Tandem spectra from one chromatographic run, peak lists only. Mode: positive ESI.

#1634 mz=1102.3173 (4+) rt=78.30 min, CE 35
DOMINANT (over 30%):
483.7238 517.7167 562.9557 614.3074 750.2067 847.0762 959.6886 1122.3696 1127.6282 1682.1674

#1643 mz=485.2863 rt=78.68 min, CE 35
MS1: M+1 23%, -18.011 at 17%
DOMINANT (over 30%):
151.0529 161.0134 327.7310 394.9138 411.1104 411.2939 414.3638 429.1614 439.1115 480.4955

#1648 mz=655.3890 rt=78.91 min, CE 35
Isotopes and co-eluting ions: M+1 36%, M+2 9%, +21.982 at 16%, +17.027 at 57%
DOMINANT (over 30%):
394.9005 483.7257 517.7213 518.0902 552.8851 561.1996 563.8430 610.5754 612.6525 614.7485

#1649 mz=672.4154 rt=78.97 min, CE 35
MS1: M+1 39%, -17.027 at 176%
DOMINANT (over 30%):
394.8925 460.7140 479.8578 517.7241 519.2129 552.8266 559.4566 562.0749 562.9555 612.6486

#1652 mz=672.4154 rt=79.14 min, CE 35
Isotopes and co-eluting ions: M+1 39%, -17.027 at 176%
DOMINANT (over 30%):
394.9226 425.2960 516.9774 517.7170 518.4647 560.3179 561.2016 562.9559 563.8331 614.7380

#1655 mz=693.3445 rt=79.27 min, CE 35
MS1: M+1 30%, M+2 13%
DOMINANT (over 30%):
394.9162 483.7220 516.9774 517.7209 518.8375 560.3235 563.8340 610.5719 614.3075 677.0266

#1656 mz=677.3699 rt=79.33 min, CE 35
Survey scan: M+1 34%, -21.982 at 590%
DOMINANT (over 30%):
515.3203
INTERMEDIATE (5 to 30%):
517.3893 519.2173 562.9559 614.2836 614.3130
MINOR (up to 5%):
481.1375 483.7189 517.7216 561.1968

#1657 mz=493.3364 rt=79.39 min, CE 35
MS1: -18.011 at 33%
DOMINANT (over 30%):
279.2338 297.3542 327.7329 426.1748 481.1352 481.7785 481.8829 481.9560 482.2115 486.9543

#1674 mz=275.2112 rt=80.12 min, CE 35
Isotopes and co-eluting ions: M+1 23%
DOMINANT (over 30%):
257.1902
INTERMEDIATE (5 to 30%):
82.9663 82.9729 113.0520 126.1581 222.9721 229.0793 233.1307 233.2137 267.3301

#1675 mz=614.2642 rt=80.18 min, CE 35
DOMINANT (over 30%):
425.2812 516.9727 517.7192 518.4678 518.8394 519.2162 562.0755 562.9536 610.5757 612.6514

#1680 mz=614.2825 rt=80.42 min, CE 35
DOMINANT (over 30%):
425.2900 516.9733 517.7200 518.0891 518.8416 519.2144 519.5923 562.9601 610.5652 612.6483

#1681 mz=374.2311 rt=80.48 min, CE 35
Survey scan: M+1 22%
DOMINANT (over 30%):
326.3423
INTERMEDIATE (5 to 30%):
121.0860 161.8274 163.8716 164.8683 275.0636 279.2318 327.7214 327.7967 354.8276

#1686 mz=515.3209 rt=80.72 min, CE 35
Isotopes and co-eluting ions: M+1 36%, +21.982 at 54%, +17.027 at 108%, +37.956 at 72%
DOMINANT (over 30%):
169.9943 291.9823 353.2711 394.8889 394.9236 425.2626 425.2945 480.4893 482.1035 482.4257

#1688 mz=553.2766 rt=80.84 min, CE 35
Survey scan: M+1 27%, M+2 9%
DOMINANT (over 30%):
327.7547 394.8946 448.2598 482.1056 483.7250 516.2302 516.9713 517.7186 518.0912 527.0787

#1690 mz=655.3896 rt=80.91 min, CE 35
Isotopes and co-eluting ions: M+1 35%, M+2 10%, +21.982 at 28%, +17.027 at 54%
DOMINANT (over 30%):
394.9044 450.5086 517.7170 519.2160 559.4572 560.3247 561.1940 562.9563 612.6493 614.7448

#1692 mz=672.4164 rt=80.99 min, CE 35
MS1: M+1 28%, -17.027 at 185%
DOMINANT (over 30%):
425.2815 450.5057 483.0711 483.7218 517.7150 519.2139 561.1976 562.9567 612.6490 614.7446

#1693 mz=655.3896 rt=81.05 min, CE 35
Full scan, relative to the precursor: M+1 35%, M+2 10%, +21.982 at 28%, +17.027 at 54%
DOMINANT (over 30%):
425.2751 481.1362 515.3745 516.9753 517.7202 560.3251 562.9572 610.5715 612.6502 614.7419

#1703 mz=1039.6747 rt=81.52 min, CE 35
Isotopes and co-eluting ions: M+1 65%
DOMINANT (over 30%):
520.3401
INTERMEDIATE (5 to 30%):
394.9063 519.2126 562.0759 562.9562 614.7446 615.8033 748.6528 750.2108 967.4258

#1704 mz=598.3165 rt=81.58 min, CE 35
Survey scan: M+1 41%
DOMINANT (over 30%):
262.0511
INTERMEDIATE (5 to 30%):
184.9670 202.9774 244.0402 394.8919 516.9753 517.7221 519.2108
MINOR (up to 5%):
515.6512 519.4412

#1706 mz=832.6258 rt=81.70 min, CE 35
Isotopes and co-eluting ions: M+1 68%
DOMINANT (over 30%):
496.3583
INTERMEDIATE (5 to 30%):
419.2744
MINOR (up to 5%):
560.3243 562.0744 562.9570 614.2842 750.2167

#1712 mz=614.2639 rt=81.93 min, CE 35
DOMINANT (over 30%):
394.9020 483.0750 516.9788 519.2120 552.9515 559.4577 560.3256 562.0745 563.8337 612.6468

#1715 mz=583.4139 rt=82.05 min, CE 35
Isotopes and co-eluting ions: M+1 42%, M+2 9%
DOMINANT (over 30%):
394.9059 493.3551 516.9745 518.0942 519.2174 560.3210 562.0720 562.5007 562.9562 563.8332

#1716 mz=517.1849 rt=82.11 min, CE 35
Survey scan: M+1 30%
DOMINANT (over 30%):
323.1280
INTERMEDIATE (5 to 30%):
246.1296 261.1287 291.1010 394.9066 448.5412 449.9476 470.1991 500.0846
MINOR (up to 5%):
499.7343

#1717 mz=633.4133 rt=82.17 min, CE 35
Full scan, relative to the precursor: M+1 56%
DOMINANT (over 30%):
394.9134 479.8542 516.9756 519.2135 560.3219 561.1997 562.9590 600.4207 610.5682 614.2883

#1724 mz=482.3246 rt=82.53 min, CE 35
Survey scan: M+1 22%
DOMINANT (over 30%):
184.0734 300.1188 316.1132 318.1296 464.3148
INTERMEDIATE (5 to 30%):
128.8790 394.9154 403.7849 425.2901 479.8515

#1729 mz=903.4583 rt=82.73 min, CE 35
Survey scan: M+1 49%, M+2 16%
DOMINANT (over 30%):
307.1581 471.2061
INTERMEDIATE (5 to 30%):
289.1474 519.2154 562.0781 614.7468
MINOR (up to 5%):
277.1482 394.9025 675.7514 750.2084

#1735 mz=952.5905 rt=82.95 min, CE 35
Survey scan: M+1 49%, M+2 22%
DOMINANT (over 30%):
482.1033 516.9791 517.7209 519.2142 560.3285 561.2007 562.0729 610.5717 843.1030 921.4083

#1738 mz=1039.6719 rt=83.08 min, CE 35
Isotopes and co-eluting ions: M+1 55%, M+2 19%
DOMINANT (over 30%):
516.9777 518.8399 519.2120 520.3408 561.1973 747.0971 750.2106 843.1014 847.0732 967.4207

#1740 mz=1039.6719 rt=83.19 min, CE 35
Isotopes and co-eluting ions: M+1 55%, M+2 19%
DOMINANT (over 30%):
520.3401
INTERMEDIATE (5 to 30%):
502.3303 521.3434 534.3565 614.2855 623.4405 624.4448
MINOR (up to 5%):
516.9764 561.2000 750.2140

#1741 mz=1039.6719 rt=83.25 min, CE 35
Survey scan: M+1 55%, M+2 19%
DOMINANT (over 30%):
520.3406 521.3441 624.4418
INTERMEDIATE (5 to 30%):
502.3333 503.3333 516.9780 562.0742 614.2946 623.4441 750.2078

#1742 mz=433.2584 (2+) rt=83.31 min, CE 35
DOMINANT (over 30%):
251.2009 269.2114
INTERMEDIATE (5 to 30%):
147.0442 215.1802 233.1900 415.2489 610.5743 614.7413 677.0253 843.1090

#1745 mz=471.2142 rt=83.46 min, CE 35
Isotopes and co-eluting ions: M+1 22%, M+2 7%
DOMINANT (over 30%):
307.1578
INTERMEDIATE (5 to 30%):
308.1616 325.1691 359.2567 430.2206
MINOR (up to 5%):
337.2742 394.9002 394.9153

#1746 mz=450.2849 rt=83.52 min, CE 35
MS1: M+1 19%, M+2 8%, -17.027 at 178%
DOMINANT (over 30%):
137.1332 149.8890 158.9485 164.0966 178.8194 180.1307 192.0380 221.0677 338.1653 391.2242

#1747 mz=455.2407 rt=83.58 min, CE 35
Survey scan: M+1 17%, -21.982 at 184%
DOMINANT (over 30%):
313.2736 436.2820
INTERMEDIATE (5 to 30%):
291.1931 314.2770 393.2403 437.2858
MINOR (up to 5%):
438.2885

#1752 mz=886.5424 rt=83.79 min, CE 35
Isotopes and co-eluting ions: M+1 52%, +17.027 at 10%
DOMINANT (over 30%):
460.7399 483.7230 517.7223 560.3217 561.2014 614.3413 614.7404 673.2239 677.0229 750.2072

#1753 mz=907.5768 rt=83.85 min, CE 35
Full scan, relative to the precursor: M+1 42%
DOMINANT (over 30%):
454.2936 614.3027
INTERMEDIATE (5 to 30%):
313.2738 394.9120 436.2826 560.3277 562.9539 673.2141 751.7820 847.0698

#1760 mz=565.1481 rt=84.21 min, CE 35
DOMINANT (over 30%):
271.0607 357.0749 394.9164 433.1137 517.7200 518.8408 547.1389 561.1989 562.0750
INTERMEDIATE (5 to 30%):
480.0812

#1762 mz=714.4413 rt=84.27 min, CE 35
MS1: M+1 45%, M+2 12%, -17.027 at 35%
DOMINANT (over 30%):
425.2845 516.9800 517.7211 519.2155 560.3251 562.0742 573.4841 614.2888 614.7470 677.0289

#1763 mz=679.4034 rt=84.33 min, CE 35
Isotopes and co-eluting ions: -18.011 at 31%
DOMINANT (over 30%):
519.4058
INTERMEDIATE (5 to 30%):
257.1757 516.9780 517.7194 520.4090 537.4157 560.3224 562.9534 614.3159 614.7422

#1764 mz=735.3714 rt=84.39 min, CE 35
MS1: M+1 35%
DOMINANT (over 30%):
507.2325 560.3265 561.2010 562.0772 562.9560 563.8368 613.6920 614.3116 614.7404 677.0258

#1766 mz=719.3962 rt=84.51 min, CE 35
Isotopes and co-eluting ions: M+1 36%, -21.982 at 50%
DOMINANT (over 30%):
491.2625
INTERMEDIATE (5 to 30%):
469.2031 483.7227 517.7235 519.2124 561.1995 562.9576 614.3359 614.7416 677.0247

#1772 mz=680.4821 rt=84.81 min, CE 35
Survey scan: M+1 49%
DOMINANT (over 30%):
425.2924 460.7348 483.7238 519.2155 561.1981 562.0739 562.9556 613.6884 614.7468 671.9721

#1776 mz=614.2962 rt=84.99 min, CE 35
DOMINANT (over 30%):
394.9085 425.2859 483.0724 516.9789 517.7198 518.8426 561.2004 562.0776 614.2967
INTERMEDIATE (5 to 30%):
483.7248

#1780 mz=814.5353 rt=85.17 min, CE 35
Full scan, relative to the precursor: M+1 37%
DOMINANT (over 30%):
460.7169 516.9779 517.7169 519.2131 561.1994 562.9539 614.2816 677.0266 747.0958
INTERMEDIATE (5 to 30%):
520.0847

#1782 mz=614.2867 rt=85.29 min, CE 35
DOMINANT (over 30%):
460.7340 481.7848 483.7141 516.9761 517.7199 519.2133 560.3278 561.1949 562.0718 612.6536

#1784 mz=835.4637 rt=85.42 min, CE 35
DOMINANT (over 30%):
394.8979 460.7114 516.9764 560.3261 562.0753 614.2769 675.7566
INTERMEDIATE (5 to 30%):
479.8522 516.7307 518.0851

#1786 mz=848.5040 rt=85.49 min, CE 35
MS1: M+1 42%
DOMINANT (over 30%):
516.9756 517.7212 520.7151 562.0750 562.9573 610.5732 612.6523 846.0691
INTERMEDIATE (5 to 30%):
394.9053 845.0887

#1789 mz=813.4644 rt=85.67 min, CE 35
DOMINANT (over 30%):
481.1385 482.1048 516.9791 517.7216 519.2150 560.3242 562.0756 612.6447 614.2689 746.2871

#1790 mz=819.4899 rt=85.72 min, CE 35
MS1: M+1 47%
DOMINANT (over 30%):
491.2620 569.2946
INTERMEDIATE (5 to 30%):
516.9783 518.8381 519.2131 561.1996 613.6934 614.2382 677.0194 751.7875

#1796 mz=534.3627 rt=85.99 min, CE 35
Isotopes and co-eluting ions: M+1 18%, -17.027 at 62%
DOMINANT (over 30%):
273.0051 394.9034 425.2783 480.4958 482.1044 517.7195 519.5941 520.3516
INTERMEDIATE (5 to 30%):
430.7430 443.7982

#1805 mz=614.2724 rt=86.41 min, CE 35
DOMINANT (over 30%):
394.8900 480.1739 481.1374 516.9767 517.7187 518.8422 519.2130 552.8826 560.7623 612.6506

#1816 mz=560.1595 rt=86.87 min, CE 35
DOMINANT (over 30%):
391.0826 425.1143 492.0967 526.1281
INTERMEDIATE (5 to 30%):
203.0337 323.0205 357.0521 366.0566 400.0873 517.7213

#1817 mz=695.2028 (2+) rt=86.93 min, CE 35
DOMINANT (over 30%):
460.7209 479.8536 481.1404 483.7242 519.2166 614.2821 747.0939 750.2077 1105.7051 1120.6113

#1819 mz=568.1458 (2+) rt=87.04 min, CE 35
DOMINANT (over 30%):
203.0341 331.0074 365.0382 398.5718 399.0700 432.1044 432.6040 433.1013 533.6174 796.1396

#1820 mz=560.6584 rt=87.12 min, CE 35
DOMINANT (over 30%):
391.0831 425.1145 492.0970 526.1282
INTERMEDIATE (5 to 30%):
323.0206 357.0518 400.0885 434.1196 492.5980 526.6307

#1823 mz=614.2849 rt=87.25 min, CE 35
DOMINANT (over 30%):
394.9002 483.7212 516.9785 517.7222 518.8421 519.2133 562.9562 563.8364 610.5688 612.6544

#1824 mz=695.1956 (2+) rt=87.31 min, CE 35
DOMINANT (over 30%):
518.8380 612.6466 614.7426 663.4554 675.7573 847.0731 959.6895 962.2507 964.8351 1354.0253

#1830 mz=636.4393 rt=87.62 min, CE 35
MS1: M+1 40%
DOMINANT (over 30%):
394.9038 425.2839 460.7242 517.7208 519.2135 560.3267 561.2027 562.0769 563.8351 614.7409

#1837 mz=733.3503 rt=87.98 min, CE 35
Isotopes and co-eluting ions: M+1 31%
DOMINANT (over 30%):
449.9452 460.7192 483.7244 516.9808 519.2119 519.2979 560.3305 610.5723 673.2262 675.7547

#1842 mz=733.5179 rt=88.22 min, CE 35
DOMINANT (over 30%):
516.9760 519.2151 519.5874 520.3449 559.4568 560.3248 562.9561 563.8322 612.6441 614.2551

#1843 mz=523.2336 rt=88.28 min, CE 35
DOMINANT (over 30%):
337.2746 460.7297 481.7818 482.1121 516.9744 520.2184
INTERMEDIATE (5 to 30%):
394.8866 394.8999 394.9290 518.4086

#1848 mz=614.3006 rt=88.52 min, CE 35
DOMINANT (over 30%):
394.9015 425.2817 460.7217 516.9741 518.4658 518.8445 560.3277 562.9565 612.6510 614.2953

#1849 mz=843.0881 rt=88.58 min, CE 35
DOMINANT (over 30%):
516.9740 519.2157 560.3229 562.9551 612.6512 614.2931 747.0923
INTERMEDIATE (5 to 30%):
460.7220 518.4640 562.0735

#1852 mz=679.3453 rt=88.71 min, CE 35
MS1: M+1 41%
DOMINANT (over 30%):
519.2123 610.5704 614.3237 614.7455 677.0356
INTERMEDIATE (5 to 30%):
429.1538 460.7440 480.4909 560.3278 611.6201

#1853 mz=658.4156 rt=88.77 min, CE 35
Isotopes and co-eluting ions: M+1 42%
DOMINANT (over 30%):
460.7290 461.3403 516.9751 517.7219 519.2151 561.1974 610.5695 613.6979 614.3038
INTERMEDIATE (5 to 30%):
483.0760

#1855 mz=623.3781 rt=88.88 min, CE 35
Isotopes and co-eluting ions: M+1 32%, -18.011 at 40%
DOMINANT (over 30%):
425.2980 479.3376 516.9741 518.8399 519.2144 560.3253 562.0734 605.3707 610.5739 614.3208

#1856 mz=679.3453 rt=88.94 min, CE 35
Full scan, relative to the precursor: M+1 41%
DOMINANT (over 30%):
507.2365
INTERMEDIATE (5 to 30%):
483.0772 508.2422 519.2098 560.3242 610.5701 614.2734 614.3086 614.7419 677.0267

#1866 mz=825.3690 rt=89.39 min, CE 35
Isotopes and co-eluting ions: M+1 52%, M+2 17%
DOMINANT (over 30%):
271.0598 693.3286
INTERMEDIATE (5 to 30%):
512.3496 517.7194 560.3276 677.0205 750.2078
MINOR (up to 5%):
518.4670 614.7458 675.3172

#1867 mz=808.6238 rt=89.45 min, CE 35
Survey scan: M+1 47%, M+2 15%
DOMINANT (over 30%):
496.3583
INTERMEDIATE (5 to 30%):
313.2740 419.2744 517.7210 614.7385
MINOR (up to 5%):
483.7194 516.9778 560.3291 614.2820 747.0948

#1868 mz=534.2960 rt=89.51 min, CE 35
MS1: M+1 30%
DOMINANT (over 30%):
475.2235
MINOR (up to 5%):
481.7820 516.9796 517.7261 519.2147

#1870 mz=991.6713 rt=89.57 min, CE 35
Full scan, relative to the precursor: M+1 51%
DOMINANT (over 30%):
496.3413 497.3443 517.7219 562.9583 600.4431 614.2999 967.4141
INTERMEDIATE (5 to 30%):
481.1367 599.4341 677.0206

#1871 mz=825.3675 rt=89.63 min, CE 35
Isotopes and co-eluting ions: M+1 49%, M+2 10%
DOMINANT (over 30%):
271.0599 693.3281
INTERMEDIATE (5 to 30%):
460.7262 517.7216 519.2160 561.2003 563.8382 614.3148 675.7499 747.0914

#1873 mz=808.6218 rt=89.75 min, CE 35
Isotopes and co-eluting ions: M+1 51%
DOMINANT (over 30%):
496.3584
INTERMEDIATE (5 to 30%):
313.2744 419.2736 497.3615 614.2867
MINOR (up to 5%):
516.9758 560.3259 562.0775 562.9532 747.1016

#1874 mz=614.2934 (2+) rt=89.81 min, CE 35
DOMINANT (over 30%):
397.1789 516.9788 517.7199 562.9537 614.2887 673.2270 675.7480 962.2531 967.4183 1127.6248

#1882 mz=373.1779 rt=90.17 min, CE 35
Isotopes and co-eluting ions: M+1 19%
DOMINANT (over 30%):
273.1249
INTERMEDIATE (5 to 30%):
95.9829 103.9597 136.0286 145.1855 183.1596 236.1662 259.7489 332.8698 333.0507

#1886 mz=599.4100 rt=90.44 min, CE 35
DOMINANT (over 30%):
221.1541 507.3481 516.9767 561.1989 562.9541
INTERMEDIATE (5 to 30%):
480.4920 481.1361 518.8400 519.5889 560.3256

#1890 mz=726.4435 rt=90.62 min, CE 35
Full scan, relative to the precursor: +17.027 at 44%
DOMINANT (over 30%):
481.1361 482.1068 483.7230 516.9739 519.2151 612.6452 614.7463 674.4845 675.7517 677.0262

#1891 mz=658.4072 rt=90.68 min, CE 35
DOMINANT (over 30%):
517.3900
INTERMEDIATE (5 to 30%):
640.4006
MINOR (up to 5%):
480.4981 518.8425 560.3207 614.2939 614.7452

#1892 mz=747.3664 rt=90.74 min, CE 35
DOMINANT (over 30%):
507.2363 516.9758 518.8372 519.2144 561.1978 610.5654 614.2634 675.7562
INTERMEDIATE (5 to 30%):
460.7021 559.4534

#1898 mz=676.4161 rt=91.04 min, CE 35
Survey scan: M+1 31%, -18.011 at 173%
DOMINANT (over 30%):
460.7236 479.8556 481.1383 483.7237 516.9739 517.5952 518.4652 518.8413 560.3267 563.8333

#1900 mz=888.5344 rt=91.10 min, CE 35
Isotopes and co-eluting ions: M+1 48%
DOMINANT (over 30%):
516.9724 517.7227 561.1987 562.9573 614.2718 614.7442 631.2592 677.0278 750.2107 843.0994

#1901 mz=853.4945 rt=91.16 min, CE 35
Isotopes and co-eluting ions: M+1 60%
DOMINANT (over 30%):
460.7150 516.9799 517.7220 519.2157 612.6480 614.2753 614.7417 748.6509 750.2107 843.1080

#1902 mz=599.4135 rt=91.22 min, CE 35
DOMINANT (over 30%):
221.1542 507.3476 516.9781 560.3260 581.4010
INTERMEDIATE (5 to 30%):
519.2147 519.5892 552.8892 560.7628 563.8387

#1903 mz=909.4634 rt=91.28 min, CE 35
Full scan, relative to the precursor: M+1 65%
DOMINANT (over 30%):
561.2013 562.9526 612.6517 614.2846 614.7422 697.3220 750.2098 843.1023
INTERMEDIATE (5 to 30%):
481.1385 748.6476

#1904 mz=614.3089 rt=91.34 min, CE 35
DOMINANT (over 30%):
460.7140 480.4980 481.1355 516.9799 517.7198 519.2128 560.3224 561.1971 562.9559 612.6524

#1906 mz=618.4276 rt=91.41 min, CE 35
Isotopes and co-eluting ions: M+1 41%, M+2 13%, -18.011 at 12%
DOMINANT (over 30%):
427.2110 450.5042 460.7189 480.1744 481.7802 483.7230 518.8394 582.4078 610.5728 612.6541

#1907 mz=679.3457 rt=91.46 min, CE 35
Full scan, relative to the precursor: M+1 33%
DOMINANT (over 30%):
481.1370 516.9787 518.0916 519.2156 535.2686 562.9553 610.5748 614.3136 614.7427 673.2311

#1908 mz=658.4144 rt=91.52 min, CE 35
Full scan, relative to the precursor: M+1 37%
DOMINANT (over 30%):
425.2942 460.7356 481.1349 517.3880 517.7217 518.8361 519.2142 562.9554 610.5804 614.7448

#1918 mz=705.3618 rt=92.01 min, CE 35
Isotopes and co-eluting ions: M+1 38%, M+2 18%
DOMINANT (over 30%):
507.2346 517.7228 519.2144 562.0757 562.9564 612.6508 613.7024 614.2974 677.0263
INTERMEDIATE (5 to 30%):
481.1405

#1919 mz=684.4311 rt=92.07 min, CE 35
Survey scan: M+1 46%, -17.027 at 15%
DOMINANT (over 30%):
481.1368 516.9758 517.7205 519.2166 560.3299 562.9581 563.8362 612.6519 614.7422
INTERMEDIATE (5 to 30%):
613.6953

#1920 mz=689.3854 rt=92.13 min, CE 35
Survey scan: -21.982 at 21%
DOMINANT (over 30%):
491.2624
INTERMEDIATE (5 to 30%):
439.1947 614.2983
MINOR (up to 5%):
481.1357 560.3214 610.5707 612.6495 677.0250

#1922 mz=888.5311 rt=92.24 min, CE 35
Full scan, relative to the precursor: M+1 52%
DOMINANT (over 30%):
460.7341 481.1361 516.9769 517.7192 560.3226 561.1973 610.5685 614.7432 673.2241 847.0640

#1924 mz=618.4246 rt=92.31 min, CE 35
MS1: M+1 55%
DOMINANT (over 30%):
479.8516 480.4958 483.7228 516.9771 517.7233 560.3184 562.0753 562.9544 563.8362 614.7460

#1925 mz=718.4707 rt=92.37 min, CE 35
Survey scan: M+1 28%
DOMINANT (over 30%):
479.8530 480.4935 516.9755 517.7228 518.0894 562.9562 563.8380 610.5744 612.6528 614.7438

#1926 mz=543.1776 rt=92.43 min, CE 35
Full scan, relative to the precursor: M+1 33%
DOMINANT (over 30%):
479.8550 517.7224 519.2154 527.0806
INTERMEDIATE (5 to 30%):
178.0638 279.2265 327.7536 376.9747 394.9042 470.5552

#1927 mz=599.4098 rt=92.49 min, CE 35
DOMINANT (over 30%):
221.1543 460.7244 483.7209 507.3475 516.9760 518.4647 552.8391 562.0753 563.8298 581.4028

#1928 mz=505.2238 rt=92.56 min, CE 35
DOMINANT (over 30%):
445.2728
INTERMEDIATE (5 to 30%):
309.2798 383.1476 446.2757 481.1366 487.2986
MINOR (up to 5%):
425.2936 436.6878 483.0711 483.7231

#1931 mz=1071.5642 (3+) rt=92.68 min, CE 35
DOMINANT (over 30%):
517.7222 561.2000 562.9578 610.5635 612.6541 614.2875 750.2080 843.0979 846.0810 967.4171

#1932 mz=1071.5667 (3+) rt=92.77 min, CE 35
DOMINANT (over 30%):
481.1364 517.7227 561.1993 562.9528 612.6489 615.7934 673.2249 839.1639 847.0688 964.8425

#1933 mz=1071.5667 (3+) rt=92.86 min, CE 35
DOMINANT (over 30%):
481.1366 517.7211 560.3275 561.1995 614.3215 677.0276 750.2094 843.1007 962.2522 964.8360

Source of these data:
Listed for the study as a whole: Petroselinum crispum, blank sample
Mass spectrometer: LTQ-FT (Thermo Fisher Scientific)
Sample: treatment: cultivation shelf grown; cultivar: Paramount; organism: Petroselinum crispum
Dataset: LC-MS analysis of parsley
